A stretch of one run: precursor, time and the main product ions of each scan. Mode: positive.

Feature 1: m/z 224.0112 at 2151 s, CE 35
151.9470 [623] 152.8642 [972] 182.8872 [10000] 206.1717 [886] 207.0883 [1782] 208.0933 [1097]

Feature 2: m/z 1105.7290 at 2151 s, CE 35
585.4989 [10000] 1062.0068 [2676]

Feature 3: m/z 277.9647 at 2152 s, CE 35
167.9277 [433] 207.2180 [517] 222.2322 [432] 235.1938 [10000] 237.0034 [4722] 259.2793 [1053] 260.1100 [2014]

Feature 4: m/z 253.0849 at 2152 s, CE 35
108.9757 [520] 114.9845 [409] 123.0240 [473] 125.1134 [473] 128.9687 [1035] 132.9596 [528] 147.0502 [554] 150.9777 [10000] 159.0146 [986] 165.0485 [512] 174.8936 [2218] 176.9795 [1672] 195.2057 [2166] 196.9842 [2412] 207.1022 [2235] 208.0110 [628] 209.2060 [660] 211.0767 [631] 211.9936 [2338] 217.1189 [1129] 225.1502 [4919] 235.0199 [7451]

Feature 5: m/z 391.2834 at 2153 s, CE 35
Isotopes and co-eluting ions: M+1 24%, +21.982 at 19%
121.1072 [970] 149.0544 [10000] 150.0888 [4141] 167.0863 [2793] 261.1783 [692] 274.3021 [495] 279.1482 [1774] 280.0850 [3948] 291.3397 [498] 347.2254 [892] 348.1112 [529] 351.0009 [1170] 372.0632 [917] 373.9546 [1688] 374.9561 [767]

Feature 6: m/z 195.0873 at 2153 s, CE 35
89.0076 [1490] 133.0087 [1743] 137.9958 [10000] 151.0467 [768] 177.0629 [1142]

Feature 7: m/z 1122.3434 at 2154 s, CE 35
442.1728 [594] 778.1785 [479] 789.7727 [495] 790.3896 [466] 866.2399 [462] 878.2185 [4680] 890.2118 [3538] 971.1636 [443] 990.1609 [10000] 991.1984 [1566]

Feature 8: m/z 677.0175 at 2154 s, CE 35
393.2651 [1693] 521.5054 [2487] 595.6646 [2441] 597.2996 [5200] 602.6238 [2456] 605.7667 [1442] 612.6990 [2113] 620.7527 [10000] 622.8421 [4580] 630.9097 [6904] 633.1279 [6045] 635.2639 [3682] 640.7254 [720] 648.8807 [3909] 656.0170 [7583] 658.4894 [7534] 660.3783 [9717] 661.0303 [3215] 662.9837 [6406] 671.4583 [3826]

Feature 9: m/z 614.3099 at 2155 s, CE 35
229.1341 [1310] 233.2674 [1642] 363.2311 [1471] 396.9856 [790] 469.8917 [833] 485.0402 [1598] 518.0313 [2133] 542.2466 [935] 562.9099 [857] 567.5189 [1168] 570.9780 [1040] 573.0635 [4097] 578.3548 [454] 591.0356 [1263] 591.7438 [646] 593.1574 [4209] 593.8035 [1462] 596.2338 [10000] 598.9385 [1649] 604.4327 [3384] 608.5488 [1893]

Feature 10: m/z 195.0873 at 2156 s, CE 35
88.9994 [1279] 133.0245 [1312] 137.9991 [10000] 151.0890 [982] 177.1133 [1033]

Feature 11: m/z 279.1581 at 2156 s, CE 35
149.0358 [4204] 166.9935 [6738] 193.0796 [441] 201.0245 [574] 204.2205 [636] 204.8615 [10000] 233.2691 [959] 237.9423 [2030] 258.9613 [418] 260.8945 [2085]

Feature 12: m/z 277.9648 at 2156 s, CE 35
201.0487 [743] 206.9847 [472] 215.0577 [418] 230.8551 [1538] 231.9206 [591] 235.1719 [10000] 254.9606 [489] 259.0906 [825] 260.0173 [2142]

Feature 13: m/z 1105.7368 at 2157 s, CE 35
1096.4241 [10000] 1097.7670 [1268]

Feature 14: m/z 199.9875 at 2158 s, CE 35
158.9075 [10000]

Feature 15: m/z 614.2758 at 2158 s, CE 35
268.9755 [1589] 358.1718 [2827] 359.0920 [1443] 463.2729 [4392] 543.5551 [1210] 559.1552 [2659] 560.3035 [1210] 565.9904 [1370] 567.8761 [2878] 569.8410 [2859] 572.4739 [626] 578.2818 [8604] 584.6005 [925] 585.6918 [1738] 590.5455 [1133] 595.8233 [2937] 596.5027 [10000] 602.7224 [1515]

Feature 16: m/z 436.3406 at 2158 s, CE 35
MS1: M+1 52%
149.1002 [966] 390.3739 [1620] 391.1043 [10000] 394.7360 [518] 418.2545 [1240] 419.1633 [610]

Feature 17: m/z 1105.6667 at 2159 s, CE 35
1105.3915 [10000]

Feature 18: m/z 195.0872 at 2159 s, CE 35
89.0608 [891] 133.0369 [881] 138.0213 [10000] 151.0309 [455] 177.1192 [1172]

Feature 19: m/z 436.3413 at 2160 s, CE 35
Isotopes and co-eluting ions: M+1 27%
148.9455 [623] 390.9945 [10000] 394.7099 [407] 417.9842 [693] 419.1741 [857]

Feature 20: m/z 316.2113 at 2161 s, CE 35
101.9597 [10000] 123.0539 [1686] 127.9296 [468] 184.2299 [1105] 274.7639 [862] 298.2194 [899]

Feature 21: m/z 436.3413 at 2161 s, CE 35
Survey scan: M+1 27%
251.3028 [654] 271.9087 [573] 279.1340 [741] 283.1320 [518] 349.2713 [505] 391.0719 [6904] 392.0840 [10000] 395.9567 [2585] 406.4005 [756] 418.8434 [3716] 419.8877 [524]

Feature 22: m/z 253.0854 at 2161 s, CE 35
125.8467 [595] 127.9804 [910] 132.9800 [1288] 146.9348 [602] 150.9878 [8613] 153.0744 [1714] 155.0819 [1567] 164.9630 [787] 169.1263 [1018] 174.9126 [2067] 176.8564 [3293] 195.1247 [2734] 197.2324 [2190] 206.9812 [3201] 209.0721 [1122] 211.8672 [2983] 224.2287 [751] 225.1529 [3894] 229.8336 [1008] 231.8410 [696] 232.8836 [1595] 235.1629 [10000]

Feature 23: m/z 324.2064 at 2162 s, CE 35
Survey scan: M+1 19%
268.1731 [10000]

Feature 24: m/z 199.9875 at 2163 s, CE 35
158.8772 [10000]

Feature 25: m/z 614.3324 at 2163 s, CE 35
342.3124 [504] 486.4515 [505] 502.5837 [473] 551.0348 [1205] 552.5716 [474] 554.7861 [901] 557.6924 [1232] 567.7519 [1184] 573.2313 [1043] 577.2445 [566] 583.7521 [995] 594.5800 [915] 596.2394 [10000]

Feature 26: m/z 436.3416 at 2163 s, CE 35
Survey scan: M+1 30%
390.9219 [10000]

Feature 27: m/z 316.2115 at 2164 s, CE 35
101.9725 [10000] 123.0394 [2321] 133.1688 [501] 274.9022 [903] 297.7933 [1171] 298.8375 [639]

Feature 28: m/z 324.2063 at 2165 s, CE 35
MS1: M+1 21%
268.1705 [10000]

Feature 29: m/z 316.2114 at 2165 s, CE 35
102.0234 [10000] 123.0957 [2981] 128.0904 [556] 184.1320 [700] 274.2621 [459] 274.8950 [961] 297.8500 [2147]

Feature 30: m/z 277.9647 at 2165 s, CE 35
166.1135 [551] 177.1303 [423] 231.1933 [593] 235.1393 [10000] 235.9973 [2189] 237.0146 [6875] 254.8990 [1159] 260.0455 [556]

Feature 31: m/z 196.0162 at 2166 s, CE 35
88.9703 [707] 133.0941 [467] 138.0606 [10000] 139.0367 [1344] 151.0423 [618] 154.9500 [6470] 178.1830 [566]

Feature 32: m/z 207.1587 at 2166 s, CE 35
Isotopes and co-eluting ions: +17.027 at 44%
89.0456 [2317] 133.0701 [5283] 145.0810 [2488] 151.0406 [10000] 165.9832 [536] 189.1993 [955]

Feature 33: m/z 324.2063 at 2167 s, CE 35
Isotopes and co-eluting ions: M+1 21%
268.1548 [10000]

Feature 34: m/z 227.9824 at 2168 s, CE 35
186.9601 [10000]

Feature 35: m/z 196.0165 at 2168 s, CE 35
88.9607 [677] 133.1280 [705] 138.0089 [10000] 139.0378 [1467] 154.8791 [7124] 176.9828 [443] 184.2266 [408]

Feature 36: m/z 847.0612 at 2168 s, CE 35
299.0631 [4602] 750.7993 [6699] 755.5276 [6582] 803.7253 [4236] 810.7753 [1295] 811.8267 [9971] 829.0057 [6021] 829.6705 [10000]

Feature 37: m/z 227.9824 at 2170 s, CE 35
186.9891 [10000]

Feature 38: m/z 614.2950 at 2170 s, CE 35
233.2474 [2091] 414.0787 [1188] 415.5054 [1289] 459.2408 [1051] 496.7808 [1536] 538.1423 [486] 550.9792 [1989] 552.7119 [2629] 553.8900 [443] 567.1266 [738] 568.0734 [843] 568.7640 [739] 570.5580 [1414] 572.8343 [4553] 576.8628 [5293] 578.8612 [2632] 593.4877 [3503] 595.9927 [10000] 596.9135 [8149] 597.9814 [401] 604.9947 [1857]

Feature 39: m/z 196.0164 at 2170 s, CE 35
88.9964 [535] 133.1333 [516] 137.9799 [10000] 139.0523 [1847] 151.1523 [776] 152.0390 [680] 154.9288 [6641] 163.1372 [519] 175.1873 [502] 177.0211 [471] 178.0720 [1098]

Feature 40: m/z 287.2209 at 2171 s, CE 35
124.9563 [834] 209.0543 [442] 225.0411 [3140] 245.9461 [10000] 251.0554 [1390] 259.1555 [1444] 269.2159 [7266] 271.2746 [440]

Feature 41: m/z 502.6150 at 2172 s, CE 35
191.2043 [613] 227.7521 [2217] 349.1328 [1833] 368.2977 [2081] 412.3028 [5322] 415.0339 [811] 431.4380 [3794] 439.2364 [1008] 444.9915 [1708] 447.8071 [1700] 457.1260 [1658] 459.8953 [569] 461.8210 [1357] 475.3931 [961] 478.7072 [3191] 484.0156 [5703] 484.7510 [6411] 485.4593 [2056] 488.3647 [10000]

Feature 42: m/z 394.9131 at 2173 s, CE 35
126.9621 [1504] 133.0694 [1815] 173.0726 [1346] 250.2636 [3135] 253.2901 [3171] 264.2883 [2186] 265.1573 [1415] 281.0302 [1328] 293.0630 [1816] 305.1791 [3352] 320.2731 [1331] 336.3114 [2637] 339.0539 [4697] 349.2023 [5112] 351.0594 [6372] 352.9467 [1886] 353.8665 [8540] 355.0297 [1329] 358.9627 [2800] 367.3653 [4207] 377.3721 [10000] 377.9726 [2054]

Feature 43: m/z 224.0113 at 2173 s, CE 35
153.1096 [1055] 182.8741 [10000] 207.1995 [1904] 208.2485 [1120]

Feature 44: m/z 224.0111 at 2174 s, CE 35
151.9558 [567] 152.9776 [975] 182.8934 [10000] 200.8481 [548] 207.0814 [2269] 208.0049 [897]

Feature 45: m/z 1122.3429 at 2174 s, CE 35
534.1313 [712] 551.2825 [658] 758.2109 [874] 767.1794 [1266] 778.0962 [2583] 779.0162 [1479] 790.1583 [956] 878.1952 [5293] 890.0497 [4905] 990.0945 [10000] 991.2446 [3110] 1018.1151 [477]

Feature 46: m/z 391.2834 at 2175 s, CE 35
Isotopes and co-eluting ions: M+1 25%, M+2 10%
149.0406 [10000] 150.0582 [3936] 166.9730 [2664] 167.9691 [861] 260.7518 [1399] 279.2146 [1266] 280.1647 [1429] 310.1096 [520] 328.2462 [530] 333.0520 [454] 346.2959 [752] 347.1531 [684] 349.4073 [478] 351.0579 [431] 374.0197 [1587] 375.0703 [1170]

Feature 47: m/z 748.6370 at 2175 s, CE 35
541.5147 [2055] 671.5502 [10000] 692.2147 [5560] 701.7717 [4793] 704.8735 [9660] 705.7295 [3602] 712.8411 [9838]

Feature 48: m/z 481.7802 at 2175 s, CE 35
244.0808 [611] 257.1603 [913] 331.1915 [1062] 347.2864 [1494] 356.0403 [702] 376.2526 [1281] 392.1136 [1350] 402.9791 [773] 418.0979 [715] 435.0960 [688] 436.1753 [2091] 437.1307 [1821] 463.7340 [10000] 464.8660 [1652] 466.4044 [419]

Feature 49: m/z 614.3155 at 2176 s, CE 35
243.1913 [1349] 443.8901 [1998] 491.8277 [762] 514.1152 [3311] 515.3441 [1613] 520.1105 [1405] 528.6729 [1470] 551.4105 [3333] 552.1990 [1869] 567.5839 [2303] 568.2446 [2961] 577.6817 [2986] 578.9036 [1901] 594.3162 [665] 595.9961 [10000] 596.9361 [2542] 599.8445 [624]

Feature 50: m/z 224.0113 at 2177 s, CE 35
153.0833 [1037] 182.9255 [10000] 200.9288 [1594] 206.0724 [497] 207.1758 [2139] 208.0898 [1798]

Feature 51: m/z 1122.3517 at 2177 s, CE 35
626.1405 [406] 666.3455 [959] 765.9742 [1522] 778.5582 [1212] 789.9666 [2264] 878.1678 [2839] 879.1122 [1088] 890.0703 [5698] 891.2700 [2791] 970.0580 [671] 990.1257 [10000] 991.2268 [1292]

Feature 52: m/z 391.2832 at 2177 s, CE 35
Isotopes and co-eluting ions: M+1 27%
148.9719 [10000] 149.9664 [3633] 166.9421 [1815] 167.9073 [504] 237.1588 [502] 260.8759 [714] 261.7981 [814] 278.9365 [935] 279.9714 [3950] 347.3806 [1464] 350.9176 [592] 356.3017 [746] 364.7121 [1092] 374.0699 [2595]

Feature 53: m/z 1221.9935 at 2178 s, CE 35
667.2708 [416] 778.1139 [519] 865.9659 [558] 878.0364 [1877] 890.0343 [1772] 958.2081 [581] 969.9373 [411] 978.1172 [2010] 990.0833 [4216] 1090.1400 [10000] 1091.0959 [1062]

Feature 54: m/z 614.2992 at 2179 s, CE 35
221.0926 [1534] 484.1387 [1079] 513.5963 [1807] 521.8734 [2448] 530.0972 [1619] 549.7407 [8335] 551.9568 [2124] 558.7379 [2416] 567.3259 [5625] 568.2055 [4233] 577.7690 [1697] 578.4832 [1807] 586.5606 [5308] 589.7055 [5679] 595.8239 [6616] 596.5491 [10000] 597.5052 [5605] 605.5468 [782]

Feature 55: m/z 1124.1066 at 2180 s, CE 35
666.8879 [2219] 891.1145 [3305] 892.3894 [10000] 1088.0918 [4848]

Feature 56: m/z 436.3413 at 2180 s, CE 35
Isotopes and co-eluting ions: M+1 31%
196.1307 [893] 203.0082 [735] 252.2609 [595] 280.0972 [422] 318.9829 [614] 367.3275 [714] 392.2639 [10000] 395.9123 [2264] 399.4761 [449] 407.8061 [868] 413.3915 [431] 419.2006 [5596]

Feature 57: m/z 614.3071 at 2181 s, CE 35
230.1939 [1201] 342.0161 [1608] 384.1912 [417] 410.3482 [1805] 438.5107 [1393] 475.0143 [1205] 499.9642 [1101] 521.1408 [3201] 541.0264 [664] 561.2917 [1255] 567.2485 [3223] 567.8934 [4553] 573.0061 [1405] 577.8989 [4824] 585.9915 [1421] 591.3644 [2852] 593.3181 [666] 594.1336 [908] 595.9233 [10000] 596.7279 [1405] 605.3391 [4412]

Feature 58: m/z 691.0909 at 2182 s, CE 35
433.0956 [3794] 519.4293 [1344] 554.7833 [3599] 587.2090 [4368] 590.9288 [4114] 602.6960 [4875] 604.1669 [3918] 610.6732 [1605] 613.0390 [6543] 628.9421 [5400] 636.3084 [7642] 646.0936 [4321] 653.9772 [2054] 654.7582 [7666] 655.8797 [3857] 663.0071 [2474] 664.6345 [3076] 672.3750 [3496] 673.1750 [10000] 676.5104 [4575] 681.6370 [8936]

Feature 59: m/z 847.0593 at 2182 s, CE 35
639.0601 [9346] 730.9651 [5259] 770.6539 [1611] 774.7902 [4504] 775.3961 [6157] 784.1078 [3867] 800.5425 [8203] 802.7164 [2230] 810.8673 [3347] 828.3359 [10000] 829.4658 [1965] 838.3914 [4839]

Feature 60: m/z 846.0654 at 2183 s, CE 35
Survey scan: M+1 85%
657.5048 [6289] 719.7037 [6421] 774.6573 [1924] 799.6229 [2339] 807.5217 [4487] 809.7498 [4363] 828.0981 [3181] 828.8819 [10000] 835.4949 [3340]

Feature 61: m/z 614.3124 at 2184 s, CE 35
280.9014 [597] 366.1075 [592] 438.8839 [952] 477.9111 [2379] 483.0897 [742] 532.5779 [921] 539.2062 [518] 549.8588 [813] 568.0357 [4336] 572.7803 [5308] 577.8153 [560] 593.4097 [1599] 595.7619 [4221] 596.6978 [10000] 597.4748 [1648]

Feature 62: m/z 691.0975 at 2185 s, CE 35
432.0401 [7453] 508.2611 [4223] 514.9703 [967] 563.4702 [1394] 608.2584 [10000] 617.7507 [3103] 640.8937 [7768] 646.8968 [6400] 647.5140 [6243] 651.0117 [6745] 664.2640 [1576] 672.9164 [8270] 673.5402 [1759]

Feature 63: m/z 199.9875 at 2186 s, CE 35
158.8549 [10000]

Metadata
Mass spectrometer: LTQ-FT (Thermo Fisher Scientific)
Sample: blank injection
Project: LC-MS analysis of parsley
